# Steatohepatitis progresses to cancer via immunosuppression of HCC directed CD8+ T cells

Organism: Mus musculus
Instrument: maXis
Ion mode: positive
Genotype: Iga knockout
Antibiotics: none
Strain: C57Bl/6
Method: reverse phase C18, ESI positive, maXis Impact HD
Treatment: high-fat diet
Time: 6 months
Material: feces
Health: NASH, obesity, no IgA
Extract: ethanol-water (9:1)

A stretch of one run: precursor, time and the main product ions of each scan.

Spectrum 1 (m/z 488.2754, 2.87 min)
large: 488.282
medium: 120.077 / 486.286 / 229.155 / 86.093 / 147.115 / 101.070 / 357.183 / 486.230 / 485.285 / 486.758 / 215.134 / 229.114 / 143.117 / 201.127 / 159.076 / 176.073 / 461.730

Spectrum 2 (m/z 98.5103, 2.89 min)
large: 87.001 / 96.008

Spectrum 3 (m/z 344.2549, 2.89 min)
large: 213.161 / 344.256 / 86.094
medium: 342.237 / 227.177 / 185.165 / 199.183 / 245.189 / 228.179 / 342.721 / 214.162 / 183.114 / 87.096 / 120.081 / 229.156 / 231.172
small: 186.176 / 302.691

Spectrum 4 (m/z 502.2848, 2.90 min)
large: 502.286 / 229.156 / 500.322 / 187.108 / 129.101 / 86.096 / 422.177
medium: 120.081 / 201.127 / 159.090 / 261.161 / 104.055 / 499.285 / 143.116 / 199.108 / 129.066 / 219.140 / 439.734

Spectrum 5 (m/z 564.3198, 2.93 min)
large: 564.321 / 129.101
medium: 86.095 / 120.081 / 562.794 / 562.315 / 248.161 / 561.294 / 562.632 / 562.242 / 492.284 / 561.552 / 562.272 / 136.072 / 402.206 / 217.083 / 256.091 / 286.138

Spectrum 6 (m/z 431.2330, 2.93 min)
large: 86.095 / 431.228 / 141.103
medium: 129.098 / 169.096 / 120.079 / 316.158 / 143.119 / 263.140 / 175.117 / 429.199 / 159.078 / 302.161 / 429.277 / 211.147 / 412.259 / 84.078 / 360.195

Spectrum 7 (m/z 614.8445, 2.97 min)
large: 614.845
medium: 129.102 / 612.320 / 169.132 / 613.332 / 248.159 / 611.826 / 611.324 / 215.142 / 229.115 / 612.277 / 612.994 / 243.134 / 116.069 / 129.063 / 201.129 / 328.187 / 136.078

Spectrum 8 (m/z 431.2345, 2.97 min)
large: 229.157 / 86.095 / 201.121 / 173.131 / 431.230 / 429.206 / 141.102 / 129.101 / 120.079 / 316.167
medium: 116.069 / 407.221 / 159.093 / 169.097 / 256.118 / 410.158 / 429.283 / 213.157

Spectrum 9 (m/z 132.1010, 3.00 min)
large: 132.101 / 86.093
medium: 113.961
small: 121.965 / 93.018 / 87.097 / 90.055

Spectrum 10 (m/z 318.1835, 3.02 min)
large: 318.182 / 159.089 / 144.084 / 301.156 / 297.113
medium: 132.080 / 200.137 / 136.080 / 219.113 / 244.164 / 170.062 / 161.076 / 257.180 / 297.157 / 129.099 / 114.054 / 316.218 / 277.071

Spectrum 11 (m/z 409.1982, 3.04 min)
large: 120.080 / 136.077 / 409.197 / 86.095 / 140.106
medium: 407.185 / 129.100 / 249.152 / 116.072 / 229.156 / 407.223 / 399.238 / 121.083 / 173.095 / 86.080 / 268.093 / 378.261 / 315.712

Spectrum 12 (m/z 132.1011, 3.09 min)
large: 86.094 / 132.099
small: 87.097 / 90.055 / 113.960

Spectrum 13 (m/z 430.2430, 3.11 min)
large: 430.246 / 216.123
medium: 86.094 / 120.080 / 428.198 / 123.113 / 428.246 / 159.064 / 84.079 / 173.129 / 201.120 / 215.142 / 228.134
small: 405.868 / 231.169 / 176.095 / 205.100 / 313.275

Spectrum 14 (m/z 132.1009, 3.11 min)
large: 132.101 / 86.095
small: 113.964 / 90.053 / 112.992 / 121.965 / 115.020 / 87.098 / 88.037 / 122.018

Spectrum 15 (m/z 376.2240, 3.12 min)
large: 376.225
medium: 120.079 / 205.098 / 261.163 / 229.153 / 86.094 / 217.133 / 245.128 / 188.071 / 233.167 / 279.174 / 374.232 / 323.200
small: 143.113 / 246.134 / 186.172 / 159.088 / 357.215

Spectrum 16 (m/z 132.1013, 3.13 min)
large: 86.093 / 132.102
medium: 113.965
small: 91.057 / 99.005 / 128.994 / 107.030 / 90.903 / 108.957 / 85.997 / 90.054 / 87.094 / 121.012

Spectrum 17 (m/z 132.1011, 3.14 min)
large: 132.101 / 86.094
small: 121.967 / 113.963 / 90.051 / 87.098 / 118.015 / 115.089 / 95.997

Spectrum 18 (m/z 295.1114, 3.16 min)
large: 295.114
medium: 166.084 / 120.081 / 182.119 / 154.121 / 86.094 / 192.102 / 230.140 / 146.100 / 218.041 / 286.151
small: 210.110 / 276.149 / 258.142 / 85.008 / 102.036 / 83.020 / 162.024

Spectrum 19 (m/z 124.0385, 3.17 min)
large: 124.038
medium: 121.008 / 113.963
small: 112.017 / 100.990 / 79.051 / 122.012 / 117.958

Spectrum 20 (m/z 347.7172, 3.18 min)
large: 132.101 / 251.153 / 86.093
medium: 223.151 / 282.172 / 259.166 / 206.980 / 289.154 / 293.187 / 205.141 / 329.210 / 136.047 / 309.151 / 191.075 / 314.189 / 170.118 / 190.109 / 203.085

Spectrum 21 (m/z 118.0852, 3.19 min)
large: 118.085
small: 93.995

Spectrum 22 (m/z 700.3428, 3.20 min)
large: 700.339 / 698.347 / 136.075
medium: 120.082 / 129.099 / 219.136 / 697.395 / 233.130 / 643.312 / 235.114 / 157.098 / 181.098 / 292.144 / 633.286 / 205.099 / 215.135 / 160.079 / 698.692

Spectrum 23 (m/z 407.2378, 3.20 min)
large: 407.240 / 287.199 / 120.079 / 86.092
medium: 128.105 / 323.204 / 245.188 / 230.138 / 129.108 / 84.080 / 277.118 / 405.183 / 390.084 / 232.122 / 116.069 / 144.087 / 159.088 / 324.226

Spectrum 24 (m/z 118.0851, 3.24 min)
large: 118.085
small: 98.972 / 112.076

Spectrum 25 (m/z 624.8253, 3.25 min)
large: 86.094 / 622.324 / 622.023 / 622.832
medium: 185.097 / 314.147 / 621.328 / 622.974 / 138.068 / 585.298 / 251.107 / 399.233 / 136.075 / 215.144 / 622.577 / 159.092 / 621.301 / 277.133

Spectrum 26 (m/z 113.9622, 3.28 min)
large: 113.963
medium: 90.947
small: 108.954 / 100.941

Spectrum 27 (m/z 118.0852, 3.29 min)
large: 118.085
medium: 100.081
small: 85.944 / 106.016 / 107.131

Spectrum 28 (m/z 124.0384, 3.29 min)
large: 124.037
small: 99.946 / 80.046 / 112.017 / 113.967 / 120.973 / 96.042 / 78.036 / 119.922 / 117.957

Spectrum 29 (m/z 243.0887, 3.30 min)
large: 243.089
medium: 178.997 / 198.071 / 86.095 / 116.066 / 216.079 / 172.085 / 174.138 / 116.039 / 180.987 / 231.108 / 240.992 / 177.984 / 147.108 / 162.021 / 191.131 / 200.084 / 227.134

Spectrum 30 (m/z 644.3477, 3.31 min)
large: 644.348
medium: 641.346 / 642.315 / 136.073 / 641.403 / 86.095 / 120.078 / 129.100 / 187.107 / 554.290 / 228.138 / 642.372 / 213.125 / 641.847 / 185.093 / 197.130 / 342.130 / 640.851

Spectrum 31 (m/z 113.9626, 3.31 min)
large: 113.962
medium: 90.945

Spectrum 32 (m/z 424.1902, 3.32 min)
large: 303.171 / 180.102
medium: 304.174 / 86.093
small: 424.192 / 124.074 / 201.120 / 181.107 / 305.178

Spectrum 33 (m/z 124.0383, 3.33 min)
large: 124.040
small: 107.059 / 99.946 / 110.989 / 112.015

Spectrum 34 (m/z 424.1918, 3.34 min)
large: 303.172 / 180.103
medium: 304.174 / 424.192 / 86.094 / 124.074
small: 120.080 / 110.069 / 236.058 / 136.077 / 422.177 / 102.052 / 205.099 / 84.080

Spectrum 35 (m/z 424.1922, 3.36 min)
large: 303.171 / 180.103
medium: 86.094 / 181.104
small: 422.172 / 124.075 / 136.074 / 268.216 / 371.209 / 304.178 / 422.256 / 398.200 / 419.848 / 129.101 / 179.092 / 300.148 / 359.120 / 233.149

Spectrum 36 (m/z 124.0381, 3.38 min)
large: 124.038
medium: 75.043
small: 78.032 / 109.938 / 105.933 / 84.958 / 84.078 / 75.108 / 99.948 / 113.961 / 119.015

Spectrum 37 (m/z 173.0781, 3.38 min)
large: 173.077
medium: 149.939 / 149.953 / 150.014 / 132.005 / 135.022 / 147.111
small: 131.973 / 84.078 / 112.989 / 167.971 / 86.092 / 168.975 / 130.064 / 148.009 / 129.051 / 168.949 / 149.002

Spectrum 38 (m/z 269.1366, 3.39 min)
large: 269.137
medium: 137.043 / 245.065 / 111.069 / 209.087 / 226.080 / 233.121 / 139.099
small: 129.962 / 179.054 / 185.077 / 233.043 / 252.910 / 149.134 / 114.054 / 136.119 / 171.055 / 191.024

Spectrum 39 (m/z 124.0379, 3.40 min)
large: 124.039
medium: 80.047 / 114.040 / 90.946 / 96.041
small: 113.950 / 109.036

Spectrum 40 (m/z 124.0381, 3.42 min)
large: 124.038
medium: 113.964
small: 83.056 / 80.055 / 106.961

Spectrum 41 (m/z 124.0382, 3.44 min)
large: 124.039
medium: 113.964
small: 115.933 / 88.021 / 99.946

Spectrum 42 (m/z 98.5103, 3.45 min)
large: 96.007 / 87.004
medium: 86.001 / 95.047 / 95.009
small: 96.888

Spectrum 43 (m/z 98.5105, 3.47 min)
large: 87.002 / 96.007
medium: 77.998 / 86.004

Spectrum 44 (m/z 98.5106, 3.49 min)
large: 87.002 / 96.008
medium: 95.011
small: 90.946 / 96.982

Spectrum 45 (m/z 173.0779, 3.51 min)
large: 173.079
medium: 150.015 / 131.930 / 132.005
small: 149.937 / 114.946 / 86.095 / 102.089 / 116.070 / 167.015 / 149.925 / 150.971 / 167.997 / 149.958 / 156.081 / 156.147 / 149.006 / 151.008

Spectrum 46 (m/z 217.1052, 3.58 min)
large: 217.104
medium: 151.935 / 130.082
small: 202.087 / 161.060 / 192.959 / 147.081 / 151.971 / 177.085 / 207.126 / 132.958 / 142.970 / 167.018 / 90.051 / 154.999 / 195.019 / 194.047 / 170.107

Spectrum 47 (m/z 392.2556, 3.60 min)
large: 86.094 / 392.258 / 261.159 / 227.182
medium: 199.183 / 120.077 / 234.168 / 233.148 / 147.089 / 225.066 / 341.158 / 138.079 / 214.184 / 379.862 / 261.122 / 231.108 / 303.205 / 304.083

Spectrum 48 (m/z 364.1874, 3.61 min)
large: 364.188 / 336.192
medium: 320.192 / 337.205 / 211.069 / 239.142 / 292.207
small: 207.115 / 212.128 / 251.102 / 169.084 / 309.206 / 316.114 / 362.195 / 308.126 / 251.135 / 266.107 / 331.161

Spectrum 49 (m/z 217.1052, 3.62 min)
large: 217.105
medium: 160.057 / 199.149 / 118.073 / 117.074 / 175.066 / 155.982 / 209.027
small: 152.975 / 174.957 / 84.078 / 150.961 / 200.128 / 162.054 / 174.093 / 174.990 / 117.028 / 195.003

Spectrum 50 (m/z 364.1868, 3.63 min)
large: 364.188 / 336.193
medium: 309.207 / 221.122 / 251.099 / 86.097 / 105.065 / 337.191 / 116.072 / 120.079 / 222.157 / 183.076 / 249.127 / 339.220 / 110.057 / 125.072 / 175.125 / 153.050

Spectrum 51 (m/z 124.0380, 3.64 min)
large: 124.039
medium: 113.964 / 117.961
small: 121.009 / 99.947 / 84.078 / 89.940 / 84.956 / 114.965

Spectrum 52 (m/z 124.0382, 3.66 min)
large: 124.038
medium: 100.034 / 111.149
small: 102.969 / 113.963 / 99.942

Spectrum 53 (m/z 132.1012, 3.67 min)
large: 86.096 / 132.099
medium: 113.962 / 80.938
small: 90.053

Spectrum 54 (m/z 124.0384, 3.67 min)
large: 124.038
small: 91.954 / 90.947 / 117.065

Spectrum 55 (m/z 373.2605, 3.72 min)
large: 373.261 / 144.079
medium: 274.196 / 213.160 / 86.095 / 371.233 / 159.074 / 167.156 / 371.141 / 314.133 / 354.187 / 147.119 / 370.867 / 167.089 / 221.942 / 353.169 / 240.085 / 307.150

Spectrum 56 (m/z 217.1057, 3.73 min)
large: 173.014 / 195.017 / 107.046 / 170.071 / 207.023 / 131.085 / 193.087 / 126.021 / 177.003 / 144.059 / 214.083
medium: 155.075 / 174.958

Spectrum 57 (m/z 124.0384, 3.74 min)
large: 124.039
medium: 113.915
small: 90.948 / 95.045 / 84.076 / 96.042 / 113.963

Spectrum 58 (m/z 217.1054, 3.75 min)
large: 217.107
medium: 202.090 / 121.097 / 151.934 / 166.102 / 207.076 / 179.072 / 170.080 / 158.085 / 137.103 / 199.106 / 210.983
small: 149.012 / 156.095 / 202.139 / 198.051 / 212.000 / 142.071

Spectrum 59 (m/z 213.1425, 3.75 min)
large: 213.141
medium: 195.133 / 84.079 / 132.953 / 144.000 / 192.127 / 147.047 / 144.966 / 160.032 / 154.089 / 203.128 / 206.235
small: 149.940 / 130.959 / 148.971 / 115.056 / 195.160 / 196.133

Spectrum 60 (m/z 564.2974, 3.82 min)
large: 564.299 / 120.078
medium: 86.093 / 441.227 / 247.143 / 136.077 / 410.209 / 129.100 / 562.314 / 158.090 / 441.733 / 557.464 / 359.690 / 187.104 / 219.146 / 555.309 / 201.128 / 505.296
